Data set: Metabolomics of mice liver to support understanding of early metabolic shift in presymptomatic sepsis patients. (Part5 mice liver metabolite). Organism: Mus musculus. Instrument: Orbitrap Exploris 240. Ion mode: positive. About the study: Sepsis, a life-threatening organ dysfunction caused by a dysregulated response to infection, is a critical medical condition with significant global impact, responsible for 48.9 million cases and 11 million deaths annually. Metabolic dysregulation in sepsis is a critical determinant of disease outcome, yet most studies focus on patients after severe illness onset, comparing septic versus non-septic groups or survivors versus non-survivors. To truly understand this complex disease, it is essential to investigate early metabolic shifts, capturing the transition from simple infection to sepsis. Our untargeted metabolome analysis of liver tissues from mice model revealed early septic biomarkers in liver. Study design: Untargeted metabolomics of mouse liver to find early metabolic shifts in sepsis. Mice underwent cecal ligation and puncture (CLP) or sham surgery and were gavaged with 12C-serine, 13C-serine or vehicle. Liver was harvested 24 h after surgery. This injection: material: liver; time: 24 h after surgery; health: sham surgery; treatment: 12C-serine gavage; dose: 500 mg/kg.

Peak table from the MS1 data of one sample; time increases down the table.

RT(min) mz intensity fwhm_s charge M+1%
6.68 582.330 1.9e5 3 - -
6.68 763.402 1.7e5 3 - -
6.69 86.096 1.5e6 3 - -
6.69 452.044 9.0e5 3 - -
6.69 811.745 7.9e5 3 3 113
6.69 451.843 6.9e5 3 - -
6.69 452.244 5.8e5 3 - -
6.69 469.606 5.4e5 2 - -
6.69 621.321 5.3e5 3 - -
6.69 704.406 5.0e5 3 - -
6.69 185.128 4.2e5 2 - -
6.69 452.444 4.1e5 3 - -
6.69 568.831 3.8e5 3 - -
6.69 579.727 2.6e5 3 - -
6.69 725.916 2.2e5 3 - -
6.69 596.303 1.8e5 3 - -
6.70 297.127 1.5e6 3 - -
6.70 381.213 8.8e5 3 - -
6.70 670.851 8.6e5 3 2 49
6.70 554.811 8.2e5 4 2 51
6.70 354.200 7.5e5 3 - -
6.70 375.130 6.5e5 3 - -
6.70 643.356 5.5e5 3 1 33
6.70 606.396 4.4e5 3 2 62
6.70 845.428 4.2e5 3 3 173
6.70 397.112 4.0e5 3 - -
6.70 724.407 3.5e5 3 - -
6.70 724.156 3.3e5 3 - -
6.70 207.057 2.9e5 3 - -
6.70 674.051 2.6e5 3 - -
6.70 579.526 2.6e5 3 - -
6.70 285.121 1.3e5 7 - -
6.71 481.295 1.2e6 3 2 51
6.71 295.115 8.5e5 2 - -
6.71 703.430 5.4e5 3 - -
6.71 605.335 4.0e5 3 - -
6.71 702.715 3.6e5 4 3 91
6.71 493.956 3.5e5 3 - -
6.71 537.304 3.1e5 3 - -
6.71 701.377 2.7e5 3 2 122
6.71 469.289 2.6e5 3 - -
6.71 185.117 2.1e5 4 - -
6.71 393.756 1.6e5 3 - -
6.72 275.160 1.2e6 5 - -
6.72 237.123 9.1e5 3 - -
6.72 269.147 8.4e5 3 - -
6.72 275.113 6.8e5 6 - -
6.72 559.344 6.1e5 3 2 71
6.72 297.142 4.7e5 3 - -
6.72 720.652 3.7e5 3 - -
6.72 435.248 3.6e5 3 - -
6.72 73.065 2.4e5 6 - -
6.72 408.250 2.2e5 4 - -
6.72 713.384 2.1e5 3 - -
6.72 904.504 2.0e5 3 - -
6.72 723.403 1.8e5 3 - -
6.73 703.610 8.3e5 3 2 47
6.73 728.870 5.7e5 3 - -
6.73 186.149 4.4e5 3 - -
6.73 357.215 4.4e5 3 - -
6.73 730.406 4.1e5 4 2 49
6.73 696.875 3.4e5 3 - -
6.73 407.265 3.2e5 3 - -
6.73 694.361 3.1e5 3 - -
6.73 705.839 2.9e5 3 - -
6.73 143.107 2.0e5 26 - -
6.73 633.367 1.8e5 5 - -
6.73 941.118 1.7e5 3 - -
6.73 793.433 1.7e5 3 - -
6.73 435.271 1.6e5 4 - -
6.73 928.494 1.5e5 3 - -
6.75 261.145 1.5e6 3 - -
6.75 525.299 1.2e6 3 2 64
6.75 703.357 6.6e5 3 2 114
6.75 309.181 6.3e5 3 - -
6.75 937.477 5.1e5 3 3 167
6.75 755.898 4.7e5 3 2 92
6.75 566.810 4.4e5 3 - -
6.75 593.668 4.3e5 3 - -
6.75 729.123 4.3e5 3 - -
6.75 206.154 4.3e5 4 - -
6.75 713.423 3.5e5 3 - -
6.75 649.363 3.4e5 3 - -
6.75 561.819 3.2e5 3 - -
6.75 315.105 3.0e5 5 - -
6.75 971.159 2.4e5 3 3 171
6.75 123.117 2.4e5 3 - -
6.75 745.866 2.0e5 3 - -
6.75 610.325 1.6e5 5 - -
6.76 710.439 1.4e6 3 2 74
6.76 132.102 9.9e5 3 - -
6.76 764.918 8.6e5 3 - -
6.76 473.961 7.7e5 3 3 84
6.76 245.150 5.6e5 3 - -
6.76 765.169 5.6e5 3 - -
6.76 340.260 5.1e5 3 - -
6.76 403.237 5.1e5 3 - -
6.76 588.995 4.0e5 3 - -
6.76 480.587 3.6e5 3 - -
6.76 595.345 3.4e5 2 - -
6.76 765.420 3.2e5 3 - -
6.76 800.176 3.1e5 3 - -
6.76 589.664 3.1e5 3 - -
6.76 243.170 3.0e5 3 - -
6.76 490.289 2.9e5 3 2 51
6.76 699.380 2.2e5 4 - -
6.76 820.436 1.9e5 3 - -
6.76 334.179 1.3e5 5 - -
6.77 519.720 1.4e6 3 2 46
6.77 634.682 1.0e6 2 3 118
6.77 393.731 8.2e5 3 2 34
6.77 86.096 7.4e5 3 - -
6.77 616.346 4.6e5 3 - -
6.77 310.150 3.2e5 5 - -
6.77 822.441 2.9e5 3 - -
6.77 800.431 2.5e5 4 - -
6.77 530.711 2.4e5 3 - -
6.77 786.457 2.3e5 4 - -
6.77 734.377 1.8e5 3 - -
6.77 898.172 1.8e5 3 - -
6.77 894.461 1.8e5 3 - -
6.77 706.864 1.7e5 3 - -
6.78 564.359 1.4e6 3 - -
6.78 303.132 9.5e5 3 - -
6.78 362.208 9.4e5 5 1 19
6.78 782.955 8.8e5 3 - -
6.78 783.099 7.0e5 3 - -
6.78 782.811 6.3e5 3 - -
6.78 309.145 6.1e5 3 - -
6.78 291.134 5.9e5 3 - -
6.78 824.500 5.1e5 3 2 73
6.78 783.241 5.0e5 3 - -
6.78 913.112 4.5e5 3 3 110
6.78 472.783 4.5e5 3 - -
6.78 782.670 4.4e5 3 - -
6.78 660.886 3.9e5 3 - -
6.78 912.945 3.9e5 3 3 162
6.78 660.635 2.8e5 3 2 121
6.78 233.102 2.6e5 5 - -
6.78 796.436 2.4e5 3 3 152
6.78 737.360 2.0e5 3 - -
6.78 293.123 1.8e5 3 - -
6.78 759.401 1.4e5 4 - -
6.78 101.060 1.4e5 9 - -
6.79 530.330 8.5e5 3 1 40
6.79 623.838 4.3e5 3 - -
6.79 572.815 3.8e5 3 2 70
6.79 654.850 3.5e5 3 - -
6.80 306.145 1.5e6 3 - -
6.80 423.258 6.4e5 3 - -
6.80 677.858 5.0e5 3 2 71
6.80 435.228 4.6e5 3 - -
6.80 193.143 4.0e5 5 - -
6.80 618.009 2.6e5 3 - -
6.80 188.093 2.5e5 3 - -
6.80 215.125 2.3e5 7 - -
6.80 797.491 2.3e5 3 - -
6.80 529.781 1.8e5 4 - -
6.80 117.091 1.7e5 9 - -
6.80 607.338 1.4e5 4 - -
6.80 779.421 1.3e5 5 - -
6.81 643.661 1.3e6 3 3 103
6.81 352.221 8.5e5 3 - -
6.81 632.378 3.5e5 3 - -
6.81 521.970 3.4e5 3 3 73
6.81 799.469 2.8e5 3 2 72
6.81 199.144 2.8e5 3 - -
6.81 880.435 2.8e5 3 - -
6.81 299.139 2.6e5 3 - -
6.81 674.394 2.3e5 3 - -
6.81 488.308 2.1e5 3 - -
6.81 311.206 1.5e5 3 - -
6.82 533.314 8.8e5 3 3 94
6.82 839.475 5.8e5 3 2 104
6.82 792.293 5.7e5 3 - -
6.82 847.470 5.6e5 3 2 96
6.82 792.092 5.2e5 3 - -
6.82 276.134 4.6e5 3 - -
6.82 880.101 4.4e5 3 - -
6.82 792.192 4.3e5 3 - -
6.82 880.212 4.1e5 3 - -
6.82 565.649 3.9e5 3 - -
6.82 792.391 3.8e5 3 - -
6.82 835.286 3.2e5 3 3 89
6.82 791.991 3.2e5 3 - -
6.82 879.989 3.2e5 3 - -
6.82 716.245 2.8e5 3 - -
6.82 628.785 2.7e5 3 - -
6.82 716.103 2.3e5 3 - -
6.82 720.447 2.1e5 4 - -
6.82 859.464 1.8e5 6 - -
6.82 689.368 1.8e5 5 - -
6.82 167.091 1.3e5 13 - -
6.83 495.822 1.4e6 3 2 55
6.83 608.385 9.3e5 3 - -
6.83 673.791 5.6e5 3 - -
6.83 673.590 5.2e5 2 - -
6.83 718.883 5.1e5 3 1 49
6.83 556.803 5.0e5 3 2 59
6.83 399.697 4.6e5 3 2 43
6.83 673.992 3.8e5 3 - -
6.83 773.223 3.5e5 3 - -
6.83 433.248 2.4e5 3 - -
6.83 107.085 2.3e5 5 - -
6.83 125.096 2.3e5 7 - -
6.83 836.441 2.2e5 6 - -
6.83 707.383 1.9e5 3 - -
6.83 841.485 1.8e5 3 - -
6.83 646.857 1.8e5 3 - -
6.83 567.314 1.7e5 5 - -
6.83 163.133 1.7e5 142 - -
6.85 696.796 1.1e6 3 - -
6.85 696.596 1.1e6 3 - -
6.85 569.986 9.0e5 3 3 87
6.85 714.388 8.5e5 4 3 101
6.85 854.476 8.5e5 3 2 113
6.85 188.128 7.8e5 3 - -
6.85 631.817 7.1e5 3 - -
6.85 580.665 6.2e5 3 - -
6.85 696.397 5.8e5 3 - -
6.85 557.334 5.4e5 2 - -
6.85 498.832 5.3e5 3 2 64
6.85 387.260 5.3e5 3 - -
6.85 870.743 5.1e5 3 - -
6.85 870.494 4.8e5 3 - -
6.85 714.902 4.7e5 3 2 116
6.85 580.832 4.3e5 3 - -
6.85 652.012 4.3e5 3 3 97
6.85 603.344 4.1e5 3 - -
6.85 787.079 3.3e5 3 - -
6.85 697.196 3.3e5 4 - -
6.85 153.091 3.0e5 5 - -
6.85 628.350 2.9e5 6 - -
6.85 152.107 2.8e5 3 - -
6.85 803.731 2.5e5 3 - -
6.85 683.348 2.4e5 3 - -
6.85 811.096 2.3e5 5 3 135
6.85 202.144 2.2e5 3 - -
6.85 653.970 1.9e5 3 - -
6.85 142.123 1.7e5 3 - -
6.85 135.080 1.6e5 3 - -
6.86 290.150 1.4e6 3 - -
6.86 515.737 1.4e6 3 2 48
6.86 635.372 4.1e5 3 - -
6.86 793.710 3.9e5 3 - -
6.86 793.958 3.8e5 3 - -
6.86 803.878 3.4e5 3 - -
6.86 232.154 3.3e5 3 - -
6.86 803.590 3.0e5 3 - -
6.86 302.207 2.5e5 3 - -
6.86 758.917 2.4e5 4 - -
6.86 723.437 2.0e5 3 - -
6.86 211.133 2.0e5 7 - -
6.86 141.091 1.6e5 6 - -
6.87 226.141 1.1e6 3 - -
6.87 623.317 9.1e5 3 2 64
6.87 155.107 9.0e5 5 - -
6.87 571.356 8.0e5 3 - -
6.87 472.313 7.2e5 5 - -
6.87 350.207 5.2e5 5 - -
6.87 668.113 4.8e5 3 - -
6.87 173.117 4.1e5 5 - -
6.87 668.363 3.9e5 3 - -
6.87 491.270 3.3e5 3 - -
6.87 683.383 3.1e5 3 - -
6.87 372.190 3.0e5 4 - -
6.87 795.191 2.6e5 3 - -
6.87 407.229 1.7e5 5 - -
6.88 607.819 7.6e5 3 2 47
6.88 607.569 6.6e5 3 2 93
6.88 652.412 6.4e5 3 - -
6.88 521.240 6.2e5 3 2 53
6.88 810.089 4.0e5 4 3 80
6.88 109.101 3.9e5 11 - -
6.88 435.215 3.0e5 3 - -
6.88 806.927 2.8e5 4 2 64
6.88 721.391 2.2e5 4 1 58
6.88 757.904 1.9e5 3 - -
6.89 718.722 1.2e6 3 3 97
6.89 575.354 7.1e5 3 2 49
6.89 443.287 6.1e5 3 - -
6.89 403.234 5.9e5 3 - -
6.89 785.854 5.5e5 3 - -
6.89 780.981 5.2e5 3 3 102
6.89 364.222 5.2e5 6 - -
6.89 786.088 5.0e5 5 - -
6.89 373.245 4.6e5 4 - -
6.89 631.996 4.3e5 3 - -
6.89 708.067 4.1e5 3 3 118
6.89 676.134 4.1e5 3 - -
6.89 785.933 3.9e5 3 - -
6.89 757.143 3.4e5 3 - -
6.89 781.437 3.4e5 3 - -
6.89 920.064 3.3e5 3 - -
6.89 703.289 2.8e5 3 - -
6.89 805.307 2.5e5 8 - -
6.89 730.010 1.8e5 3 - -
6.89 413.276 1.8e5 3 - -
6.89 702.885 1.6e5 3 - -
6.89 920.211 1.5e5 3 - -
6.90 200.128 1.5e6 3 - -
6.90 381.211 1.1e6 3 - -
6.90 594.807 7.7e5 3 2 78
6.90 781.204 6.6e5 3 - -
6.90 613.362 5.2e5 2 - -
6.90 878.476 4.6e5 3 - -
6.90 686.377 4.5e5 3 3 88
6.90 878.729 4.2e5 4 - -
6.90 703.187 3.8e5 3 - -
6.90 571.319 3.4e5 3 - -
6.90 95.085 3.1e5 5 - -
6.90 761.089 2.8e5 3 3 153
6.90 338.205 2.7e5 4 - -
6.90 807.181 2.2e5 5 - -
6.90 741.907 2.2e5 4 - -
6.90 695.369 1.8e5 6 - -
6.91 309.181 1.5e6 3 - -
6.91 696.870 6.8e5 3 2 69
6.91 316.223 5.8e5 7 - -
6.91 679.181 5.1e5 3 - -
6.91 331.163 4.7e5 3 - -
6.91 696.439 4.2e5 3 - -
6.91 478.264 3.7e5 3 - -
6.91 756.397 3.6e5 3 2 127
6.91 679.382 3.4e5 3 - -
6.91 848.727 3.2e5 3 - -
6.91 848.476 3.1e5 3 - -
6.91 703.703 3.0e5 3 - -
6.91 678.983 2.8e5 3 - -
6.91 819.954 2.7e5 3 - -
6.91 625.830 2.2e5 3 - -
6.91 128.107 1.4e5 5 - -
6.92 146.118 1.2e6 3 - -
6.92 335.137 6.3e5 3 - -
6.92 811.673 4.8e5 2 - -
6.92 638.370 4.6e5 2 - -
6.92 723.393 3.7e5 3 - -
6.92 812.072 3.6e5 3 - -
6.92 348.722 3.6e5 3 - -
6.92 604.812 3.4e5 3 - -
6.92 357.236 3.3e5 3 - -
6.92 792.082 3.0e5 2 - -
6.92 624.349 2.8e5 3 - -
6.93 811.872 4.4e5 3 - -
6.93 362.211 3.9e5 5 - -
6.93 763.443 2.9e5 3 - -
6.93 562.838 2.8e5 3 - -
6.93 910.127 2.1e5 3 - -
6.94 733.085 1.1e6 3 3 118
6.94 276.181 1.1e6 3 - -
6.94 665.381 7.8e5 3 3 99
6.94 530.301 7.6e5 3 - -
6.94 360.213 6.9e5 5 - -
6.94 540.213 6.1e5 3 - -
6.94 343.165 6.0e5 4 - -
6.94 689.712 5.6e5 3 3 131
6.94 421.243 5.1e5 4 - -
6.94 575.672 5.0e5 3 - -
6.94 831.793 3.6e5 4 3 108
6.94 435.260 3.3e5 4 - -
6.94 332.218 3.2e5 5 - -
6.94 656.014 2.5e5 3 3 157
6.94 408.250 2.5e5 7 - -
6.94 878.979 2.4e5 5 - -
6.94 734.422 1.9e5 3 - -
6.94 753.907 1.9e5 4 - -
6.94 934.513 1.9e5 3 - -
6.94 526.802 1.8e5 3 - -
6.94 819.833 1.7e5 3 - -
6.94 169.086 1.6e5 19 - -
6.96 539.645 1.3e6 3 3 95
6.96 808.964 1.2e6 3 2 94
6.96 593.683 9.5e5 2 3 112
6.96 627.700 6.6e5 3 - -
6.96 585.988 6.3e5 3 3 95
6.96 541.821 5.3e5 3 2 72
6.96 379.249 4.7e5 3 - -
6.96 294.179 4.0e5 3 - -
6.96 747.607 3.8e5 3 - -
6.96 227.175 3.5e5 3 - -
6.96 819.427 2.6e5 3 - -
6.96 759.419 2.2e5 6 - -
6.96 676.397 2.2e5 3 - -
6.97 615.364 1.3e6 3 - -
6.97 180.102 1.1e6 3 - -
6.97 615.564 7.4e5 3 - -
6.97 615.765 5.8e5 3 - -
6.97 615.163 5.5e5 3 - -
6.97 615.966 3.4e5 3 - -
6.97 934.757 2.8e5 3 - -
6.97 614.796 2.8e5 3 2 62
6.97 115.075 2.5e5 10 - -
6.97 72.081 2.1e5 13 - -
6.98 933.583 1.0e6 3 - -
6.98 933.347 1.0e6 3 - -
6.98 933.406 8.8e5 3 - -
6.98 933.525 8.7e5 3 - -
6.98 786.713 7.7e5 3 2 65
6.98 933.230 7.5e5 3 - -
6.98 786.963 6.4e5 3 - -
